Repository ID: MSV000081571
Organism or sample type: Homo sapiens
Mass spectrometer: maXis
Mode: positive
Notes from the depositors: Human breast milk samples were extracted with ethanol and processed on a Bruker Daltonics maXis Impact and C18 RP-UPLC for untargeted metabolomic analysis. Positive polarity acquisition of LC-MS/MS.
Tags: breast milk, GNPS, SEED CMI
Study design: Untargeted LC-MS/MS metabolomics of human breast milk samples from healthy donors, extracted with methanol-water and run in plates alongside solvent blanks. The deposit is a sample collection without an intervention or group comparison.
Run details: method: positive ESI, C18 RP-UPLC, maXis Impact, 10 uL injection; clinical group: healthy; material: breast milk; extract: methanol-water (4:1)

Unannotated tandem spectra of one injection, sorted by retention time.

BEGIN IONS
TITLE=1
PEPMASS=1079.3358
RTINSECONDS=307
1060.621 14
762.426 14
721.417 14
691.374 16
581.299 18
533.304 17
483.295 16
453.289 23
453.244 24
437.223 16
436.256 39
410.243 15
354.172 14
328.168 16
327.169 16
325.186 16
324.224 16
323.173 30
298.171 19
295.177 18
294.184 21
227.121 22
226.118 100
212.143 14
211.144 42
198.127 26
183.149 39
183.113 14
END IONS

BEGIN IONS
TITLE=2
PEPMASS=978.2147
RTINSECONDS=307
784.466 14
776.477 17
667.552 14
624.387 13
598.298 19
578.287 14
573.320 13
511.289 17
474.264 13
473.240 13
453.250 15
452.280 18
436.250 26
379.179 16
327.172 21
324.230 19
280.167 13
226.118 100
211.143 47
198.125 35
197.127 14
187.146 14
184.149 18
183.149 44
169.132 19
136.078 22
120.080 19
115.088 15
END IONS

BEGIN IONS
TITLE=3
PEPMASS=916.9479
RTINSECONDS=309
753.442 18
640.383 33
624.371 41
598.300 17
578.303 18
511.290 27
507.223 26
484.786 14
470.243 17
453.247 17
444.246 16
436.253 27
354.176 26
339.201 14
327.163 16
324.231 15
323.171 29
252.111 15
226.155 22
226.119 100
217.133 29
212.143 19
211.144 46
198.124 26
197.131 22
183.149 69
169.132 15
115.086 16
END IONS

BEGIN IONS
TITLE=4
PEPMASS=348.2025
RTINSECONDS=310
287.116 5
286.172 6
268.946 5
250.950 5
237.100 13
220.025 5
212.912 5
202.854 5
197.013 7
168.981 6
114.064 11
113.106 7
113.060 100
END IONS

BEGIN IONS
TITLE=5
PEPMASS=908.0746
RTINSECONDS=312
624.369 15
578.302 12
566.315 12
511.285 13
507.226 15
453.244 14
436.252 13
367.235 19
340.161 14
323.175 15
309.156 12
268.165 12
245.128 14
227.115 13
226.154 32
226.120 100
217.138 11
212.141 17
211.144 50
198.125 25
197.128 19
183.151 54
169.134 23
136.074 17
129.104 15
120.080 11
115.092 19
110.076 11
END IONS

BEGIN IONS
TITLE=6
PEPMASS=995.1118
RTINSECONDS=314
862.471 15
624.383 17
598.305 20
566.335 16
533.313 14
511.282 21
507.217 14
470.250 20
453.248 16
436.253 24
426.227 15
410.236 19
399.226 25
381.212 23
354.174 21
323.170 36
309.153 16
286.141 22
268.126 23
245.126 23
227.108 19
226.119 100
211.144 39
198.126 22
183.149 63
157.099 14
110.070 18
101.072 16
END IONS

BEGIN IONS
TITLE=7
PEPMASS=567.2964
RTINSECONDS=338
475.291 9
457.285 18
445.182 5
408.228 5
377.183 3
361.202 3
357.133 8
339.122 5
322.159 7
321.158 43
321.121 6
304.149 6
303.146 46
285.139 32
283.139 16
273.137 4
266.138 12
265.132 100
248.126 8
247.124 60
247.056 4
230.111 4
229.112 20
211.098 20
167.023 8
149.009 4
134.995 5
130.999 7
END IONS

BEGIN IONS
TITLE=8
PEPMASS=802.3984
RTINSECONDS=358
802.404 10
732.615 8
684.685 9
675.351 11
669.809 7
587.346 7
587.302 11
586.309 12
585.097 8
568.317 7
557.307 23
556.302 72
539.293 8
538.281 14
521.865 8
478.297 16
434.956 7
413.188 8
338.271 9
337.274 100
294.074 13
206.105 8
175.155 8
170.084 10
161.016 9
152.072 13
148.950 8
140.075 9
END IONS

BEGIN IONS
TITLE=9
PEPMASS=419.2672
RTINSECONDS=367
419.268 3
413.103 1
401.253 2
394.201 1
339.219 2
283.140 15
275.156 1
267.129 2
266.135 7
265.132 100
263.090 2
249.125 2
248.127 5
247.264 1
247.211 2
247.121 45
245.119 1
232.034 1
230.113 2
229.113 15
224.940 1
212.111 3
211.102 7
205.081 1
181.042 1
181.003 1
167.025 1
140.077 1
END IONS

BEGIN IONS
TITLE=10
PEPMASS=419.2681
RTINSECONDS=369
394.292 3
383.256 4
382.011 3
353.155 3
343.151 5
337.212 4
312.971 5
300.985 3
283.146 14
276.099 4
266.135 14
265.133 100
265.093 4
248.131 4
247.294 4
247.121 44
240.944 3
229.109 16
219.120 4
219.016 4
215.023 4
211.099 17
195.016 6
166.989 4
147.043 3
136.933 4
91.054 4
END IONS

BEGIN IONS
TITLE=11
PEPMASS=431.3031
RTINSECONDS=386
405.228 7
349.192 53
332.181 16
331.180 82
295.185 7
294.701 8
294.195 46
293.163 32
276.160 11
275.153 100
266.243 6
257.209 12
257.140 28
241.059 7
239.137 17
224.055 9
223.050 98
212.112 7
212.008 7
203.112 48
198.967 8
183.184 12
167.025 42
149.012 17
131.000 25
112.028 25
96.085 7
89.025 6
END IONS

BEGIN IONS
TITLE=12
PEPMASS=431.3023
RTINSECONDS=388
367.194 10
350.192 8
349.190 58
332.195 6
331.177 47
313.165 10
294.194 34
294.167 9
293.165 35
276.159 10
275.152 69
258.142 5
257.209 8
257.144 23
239.131 19
224.054 10
223.049 100
212.116 7
205.107 6
203.110 25
191.021 6
185.033 8
183.175 6
167.021 38
149.012 33
131.001 24
112.028 26
98.975 7
END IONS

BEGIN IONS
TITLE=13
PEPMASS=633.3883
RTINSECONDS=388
514.352 8
513.349 9
508.331 6
498.245 5
459.771 6
385.023 5
378.183 9
377.185 42
360.174 8
359.171 39
349.187 17
331.232 9
331.182 38
320.062 5
319.184 8
313.170 11
312.182 6
294.171 8
293.166 50
287.103 6
279.150 5
276.154 7
275.152 100
272.069 6
257.144 23
240.134 8
239.133 15
203.108 5
END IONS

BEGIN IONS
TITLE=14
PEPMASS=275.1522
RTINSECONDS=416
275.154 100
258.145 7
257.144 31
256.287 3
254.192 2
241.155 3
240.143 3
239.132 27
236.042 2
223.151 5
223.038 2
215.134 2
215.102 2
204.888 2
197.134 2
195.016 2
193.040 2
187.058 2
178.019 2
172.088 3
165.040 3
110.068 2
103.023 3
85.966 3
END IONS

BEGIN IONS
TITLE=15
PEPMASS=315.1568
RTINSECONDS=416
311.177 6
309.140 4
294.161 4
293.164 44
291.124 6
276.157 10
275.153 100
271.101 11
269.081 11
257.144 21
255.095 4
254.100 3
253.090 7
251.072 7
240.135 3
239.133 16
220.182 3
205.066 3
197.088 3
178.997 3
175.025 4
173.008 4
165.001 3
149.058 9
125.986 3
105.031 4
91.054 3
84.963 3
END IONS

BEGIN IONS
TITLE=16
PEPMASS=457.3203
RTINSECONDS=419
311.174 9
311.139 1
295.171 2
294.170 6
293.164 37
278.192 2
277.185 4
276.157 11
275.205 2
275.153 100
258.149 3
257.143 22
240.140 1
239.133 18
END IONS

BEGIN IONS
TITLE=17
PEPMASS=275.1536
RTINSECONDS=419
275.154 100
273.139 1
260.174 1
258.148 3
257.143 21
240.139 2
239.131 13
239.020 2
223.148 2
213.174 1
199.092 1
193.093 1
189.140 1
184.118 1
165.005 1
141.024 3
137.026 1
128.987 2
119.001 2
98.977 2
97.968 2
84.960 1
END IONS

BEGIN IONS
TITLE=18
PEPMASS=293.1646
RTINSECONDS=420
293.167 41
277.181 2
277.153 6
276.151 13
275.153 100
268.968 2
259.144 2
258.145 3
257.143 26
243.121 3
240.131 4
239.131 18
227.886 3
227.082 3
223.110 3
221.148 3
219.175 2
209.098 4
167.034 3
161.052 3
148.948 3
134.996 2
84.957 4
END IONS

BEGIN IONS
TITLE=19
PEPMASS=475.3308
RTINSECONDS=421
473.321 3
457.318 4
454.904 3
380.981 4
371.237 3
358.967 4
352.884 3
318.994 3
311.171 9
295.157 7
294.164 10
293.232 4
293.163 73
278.158 3
276.155 14
275.333 3
275.305 3
275.152 100
273.121 3
261.021 4
257.141 23
241.121 3
240.135 8
239.130 16
212.911 3
195.012 3
159.124 4
139.079 3
END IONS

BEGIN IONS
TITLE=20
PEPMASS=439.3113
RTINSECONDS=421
419.162 5
403.324 4
372.799 5
365.147 4
311.181 14
307.207 4
294.170 8
293.219 4
293.162 48
281.006 6
276.157 23
275.313 5
275.153 100
275.111 4
257.255 4
257.142 21
256.129 6
254.994 4
243.051 4
241.128 8
240.138 4
239.132 14
212.989 6
197.039 4
190.061 4
164.926 4
154.999 5
147.044 6
END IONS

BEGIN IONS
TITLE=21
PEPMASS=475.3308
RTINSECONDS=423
473.315 3
473.204 2
443.044 2
361.047 2
352.241 3
334.994 3
334.025 3
306.987 2
294.169 8
293.163 38
290.213 3
286.334 4
279.140 2
277.196 3
276.157 15
275.152 100
265.198 3
264.051 2
258.141 6
257.143 16
245.152 2
239.129 11
212.945 3
140.995 3
140.069 3
109.029 3
END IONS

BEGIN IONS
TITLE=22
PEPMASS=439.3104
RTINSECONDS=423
423.254 4
393.104 4
338.306 4
320.112 4
311.176 11
311.129 4
293.166 49
280.151 6
276.156 10
275.153 100
271.129 5
268.867 4
263.916 4
257.905 5
257.149 14
244.102 4
239.132 20
239.064 4
226.891 4
215.023 5
204.113 4
202.183 4
191.011 5
182.929 4
152.886 4
121.098 4
99.986 4
END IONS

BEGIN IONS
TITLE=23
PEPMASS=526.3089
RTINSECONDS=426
504.109 4
477.227 5
475.141 3
466.239 6
465.234 20
418.320 6
378.655 5
359.215 3
355.307 8
354.300 11
345.088 4
342.306 29
341.305 100
321.189 5
315.206 4
264.267 5
234.990 5
187.024 3
186.006 3
184.071 25
173.064 4
173.021 9
167.975 5
155.009 12
142.946 3
124.998 8
115.073 4
98.983 5
END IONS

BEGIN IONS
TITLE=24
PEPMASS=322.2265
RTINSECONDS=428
307.174 5
304.187 25
303.185 100
286.252 7
286.181 7
285.238 5
285.171 17
275.150 5
268.163 4
267.162 25
224.053 9
223.049 43
217.134 5
211.204 7
170.031 5
167.022 37
150.016 5
149.014 42
148.877 8
131.027 5
131.001 32
125.004 4
112.028 14
109.102 9
99.021 5
96.087 4
95.085 4
81.012 6
END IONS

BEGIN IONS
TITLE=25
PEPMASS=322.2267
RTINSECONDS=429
317.197 6
304.189 33
303.183 100
301.180 6
286.309 6
285.218 8
285.179 30
269.110 6
267.176 8
257.140 7
244.003 6
233.929 6
223.048 22
211.209 8
191.025 6
185.037 7
184.023 7
168.026 6
167.021 17
153.006 6
151.028 6
149.009 17
137.012 7
135.000 5
131.001 21
119.004 8
112.026 20
90.016 8
END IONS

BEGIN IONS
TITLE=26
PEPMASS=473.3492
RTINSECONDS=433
378.222 16
377.224 56
360.215 12
359.208 34
322.729 33
322.230 48
321.196 18
304.189 14
303.185 100
286.175 9
285.245 11
285.172 27
267.161 22
226.133 13
224.049 9
223.050 99
217.129 64
211.205 8
205.041 7
191.019 7
185.032 7
180.105 8
167.023 33
151.012 6
149.010 21
131.001 39
121.034 10
112.027 8
END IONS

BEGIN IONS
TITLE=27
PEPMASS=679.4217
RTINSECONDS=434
643.444 3
642.469 3
587.409 3
570.415 7
569.409 13
551.398 5
413.188 3
397.184 4
395.180 9
377.223 11
377.172 10
376.253 11
375.251 29
360.218 4
359.211 48
342.206 4
341.198 17
339.197 4
326.235 3
322.207 3
321.195 30
304.188 15
303.185 100
285.174 22
267.162 11
185.076 4
184.988 3
184.076 4
END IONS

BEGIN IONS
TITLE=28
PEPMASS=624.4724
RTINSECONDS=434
622.030 67
558.026 2
540.009 9
477.991 3
475.993 3
455.982 1
415.973 2
413.973 2
393.968 3
377.223 4
359.210 6
351.961 1
331.957 2
331.233 1
326.238 6
325.235 100
323.254 2
323.222 3
322.728 8
322.229 15
321.239 1
303.184 2
285.245 1
226.132 2
223.051 4
217.126 9
167.021 1
112.028 3
END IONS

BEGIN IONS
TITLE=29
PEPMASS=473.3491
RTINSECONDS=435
473.351 28
377.220 40
361.215 9
360.212 15
359.208 43
341.201 16
322.728 10
322.227 44
321.198 28
304.188 11
303.183 84
286.175 14
285.241 14
285.174 58
267.160 19
226.128 12
224.052 19
223.050 100
217.129 37
211.216 8
198.122 10
171.015 16
167.024 39
149.013 20
131.002 17
123.114 13
112.030 26
95.087 10
END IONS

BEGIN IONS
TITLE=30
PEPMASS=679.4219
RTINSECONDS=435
644.449 5
643.453 4
588.421 7
587.407 7
570.430 6
569.409 20
551.399 8
433.255 5
395.185 6
377.220 16
377.175 4
376.255 11
375.251 40
365.134 5
360.216 9
359.211 53
341.701 5
341.199 18
339.210 7
325.232 4
322.195 5
321.196 22
304.186 18
303.184 100
285.176 27
267.163 21
184.069 11
149.011 4
END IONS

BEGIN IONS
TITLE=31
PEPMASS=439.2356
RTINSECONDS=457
412.799 5
400.991 4
357.969 5
355.216 21
338.210 29
337.206 100
336.177 4
321.180 5
320.192 15
319.194 17
281.149 7
215.019 5
212.123 7
203.073 4
170.949 7
155.012 5
END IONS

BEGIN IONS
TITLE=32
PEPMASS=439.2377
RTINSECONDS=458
402.733 4
360.222 3
356.214 6
355.217 16
352.183 4
338.208 20
337.207 100
334.025 3
320.216 4
319.198 42
316.165 4
257.104 4
242.986 3
239.096 3
236.060 4
234.109 4
218.978 4
201.041 3
181.050 4
151.986 4
149.007 4
115.006 3
END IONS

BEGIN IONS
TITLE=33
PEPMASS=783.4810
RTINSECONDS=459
434.242 2
431.218 3
430.975 2
430.204 3
429.214 3
427.278 3
427.071 2
426.813 2
414.200 2
394.237 7
393.233 22
377.284 2
367.140 2
356.226 4
355.215 6
338.209 4
337.205 40
320.213 2
319.195 7
313.280 2
287.067 2
283.095 2
261.034 2
185.078 3
184.073 100
146.982 3
125.001 2
86.098 2
END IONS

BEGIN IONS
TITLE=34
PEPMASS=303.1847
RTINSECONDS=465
303.185 100
300.813 2
286.175 5
285.175 17
269.799 2
268.173 3
267.162 17
257.225 3
251.179 2
239.096 4
234.080 2
233.104 3
233.080 2
231.085 2
227.100 2
223.115 3
201.104 3
199.102 3
148.086 3
116.985 3
END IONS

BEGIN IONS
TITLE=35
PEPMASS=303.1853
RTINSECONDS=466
303.184 100
285.173 21
269.157 4
267.161 23
261.022 4
247.137 4
221.097 3
220.087 3
215.194 4
215.021 4
205.021 4
190.970 4
175.023 5
151.040 6
123.957 4
123.093 4
80.049 6
END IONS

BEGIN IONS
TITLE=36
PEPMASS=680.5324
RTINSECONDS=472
405.253 2
387.242 3
354.268 8
353.266 100
351.260 3
350.759 11
350.257 28
331.216 2
231.143 21
223.049 5
112.028 5
END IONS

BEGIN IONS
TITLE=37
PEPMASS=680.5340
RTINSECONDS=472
405.254 2
387.241 4
354.270 10
353.266 100
351.259 2
350.760 11
350.257 28
331.213 2
231.143 20
223.049 6
112.028 6
END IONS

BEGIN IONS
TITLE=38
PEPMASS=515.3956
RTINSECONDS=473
405.251 18
388.245 14
387.242 50
351.765 6
351.261 11
350.755 14
350.257 52
349.226 19
332.218 10
331.215 50
315.228 7
313.209 19
296.204 8
295.190 8
231.144 84
227.040 7
225.053 8
223.048 100
168.027 7
167.021 36
149.010 19
131.001 19
121.034 7
114.022 5
112.028 64
103.040 5
95.100 8
95.088 8
END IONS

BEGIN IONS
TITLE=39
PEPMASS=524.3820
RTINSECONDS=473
461.241 22
460.242 10
423.227 22
407.211 31
406.215 12
405.216 100
404.215 11
403.217 39
402.218 18
387.203 22
367.193 14
347.188 18
329.175 17
314.281 14
313.274 33
244.018 17
243.018 32
241.022 91
239.236 28
239.023 17
210.992 15
208.996 32
191.018 12
181.050 13
166.984 10
164.986 22
121.015 10
97.098 11
END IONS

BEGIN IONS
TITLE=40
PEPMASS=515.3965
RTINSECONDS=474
407.259 7
405.253 29
388.242 10
387.240 41
350.755 8
350.259 28
350.223 13
349.219 11
332.224 8
331.215 86
314.205 11
313.271 8
313.204 32
295.194 18
241.058 10
239.241 18
231.143 51
223.049 100
212.138 9
201.039 7
175.026 9
167.025 50
149.011 33
130.999 31
121.035 25
112.029 77
105.054 7
97.106 8
END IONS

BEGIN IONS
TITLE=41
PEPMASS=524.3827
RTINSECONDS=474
479.260 13
461.241 22
429.211 10
423.222 31
409.213 9
407.207 22
406.222 15
405.215 59
403.213 32
347.188 12
331.218 11
329.171 12
314.277 11
313.274 23
243.016 48
242.025 13
241.024 100
239.237 11
239.021 37
238.020 9
213.078 10
210.992 21
208.992 23
175.002 12
168.980 8
166.984 13
164.987 10
109.105 11
END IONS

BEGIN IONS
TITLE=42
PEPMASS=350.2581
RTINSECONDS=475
335.154 7
332.213 13
331.214 100
329.199 6
327.172 8
314.201 11
313.276 21
313.207 20
295.193 16
239.253 6
223.048 39
213.023 9
203.108 6
186.046 6
185.032 6
180.993 8
174.988 5
170.997 10
167.030 17
149.014 23
134.996 5
132.983 6
131.003 22
121.034 13
112.992 12
112.029 22
98.977 7
84.044 9
END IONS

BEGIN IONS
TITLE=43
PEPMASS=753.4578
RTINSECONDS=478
717.474 7
506.358 9
502.331 6
443.190 8
441.190 13
425.177 19
424.187 8
423.229 10
423.181 26
421.180 11
407.216 7
405.213 12
387.202 8
365.105 7
353.264 8
314.274 9
313.274 44
209.086 5
204.959 12
202.963 26
200.962 7
186.948 73
185.952 9
184.951 100
184.075 11
183.953 9
182.952 20
181.953 9
END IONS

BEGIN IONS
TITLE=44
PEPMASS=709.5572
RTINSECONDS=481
411.348 1
381.287 4
380.287 22
379.282 100
377.277 1
376.275 2
363.763 2
363.269 4
357.244 1
355.276 2
354.271 19
353.266 91
265.251 1
231.137 1
END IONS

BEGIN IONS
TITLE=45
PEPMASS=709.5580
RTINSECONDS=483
575.873 1
465.322 1
413.218 1
387.237 1
381.285 3
380.286 25
379.282 82
376.273 3
365.132 2
363.763 1
363.263 2
357.230 2
356.177 2
355.277 4
354.269 20
353.794 1
353.429 1
353.266 100
244.152 1
231.144 2
223.066 1
216.935 1
187.008 1
105.034 1
END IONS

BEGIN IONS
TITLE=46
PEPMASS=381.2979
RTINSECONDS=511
339.221 28
253.081 15
203.021 62
201.022 15
199.030 32
191.005 37
189.006 59
187.008 77
186.013 15
185.043 24
185.010 100
183.033 24
181.053 22
176.984 20
174.991 51
172.990 31
171.031 38
170.995 30
168.979 18
167.038 42
161.012 28
155.012 27
153.020 42
151.005 17
149.012 28
143.003 21
140.981 20
130.999 47
END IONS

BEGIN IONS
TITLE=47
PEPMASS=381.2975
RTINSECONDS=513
337.168 18
227.055 19
213.043 19
203.021 59
199.030 43
195.068 28
193.050 21
191.000 17
189.006 100
187.010 17
185.009 64
181.051 37
176.987 28
175.030 17
174.991 83
171.030 38
170.998 40
169.014 19
165.021 23
157.016 39
153.019 34
149.012 25
145.017 21
143.000 38
140.987 18
131.000 30
128.982 17
116.985 20
END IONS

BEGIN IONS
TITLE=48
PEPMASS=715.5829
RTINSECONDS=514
715.585 100
617.688 4
577.511 6
571.473 8
552.900 4
551.291 5
543.438 8
521.460 7
515.420 8
515.393 6
509.460 4
494.430 6
493.423 9
487.384 5
433.329 9
411.347 18
353.268 9
339.297 4
313.275 4
312.061 4
272.081 4
245.072 4
227.121 4
189.003 4
184.074 18
176.987 5
171.033 4
122.106 4
END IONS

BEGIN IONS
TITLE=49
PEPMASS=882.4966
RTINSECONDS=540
882.491 32
737.478 3
715.572 4
627.275 3
605.546 6
604.545 4
603.548 5
601.522 4
596.243 4
577.514 4
516.404 4
515.200 3
504.349 6
307.976 7
306.986 19
305.983 100
304.984 4
304.091 4
303.981 7
295.995 4
293.993 4
292.235 3
285.003 5
284.046 5
283.991 4
283.020 20
184.074 18
104.109 6
END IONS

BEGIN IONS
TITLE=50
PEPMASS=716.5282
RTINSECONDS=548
579.542 4
578.541 4
577.511 22
576.504 49
575.507 100
565.358 4
504.352 5
437.356 5
389.241 4
339.292 12
337.273 5
313.286 6
313.199 5
307.282 5
264.239 5
263.233 4
198.061 4
184.072 22
177.131 4
176.133 4
175.132 4
172.120 6
171.111 4
168.064 4
162.971 4
161.133 4
137.133 4
121.103 4
END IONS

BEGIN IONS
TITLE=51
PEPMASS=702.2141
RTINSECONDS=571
431.090 6
430.095 9
429.088 13
373.080 8
372.108 7
371.103 17
361.029 7
360.029 7
359.031 49
358.071 7
357.068 9
356.071 15
355.072 100
342.023 6
341.017 7
339.294 5
303.021 12
301.061 5
300.062 12
299.062 43
285.010 27
281.055 13
266.999 7
225.044 20
224.068 9
223.064 33
184.074 92
167.055 10
END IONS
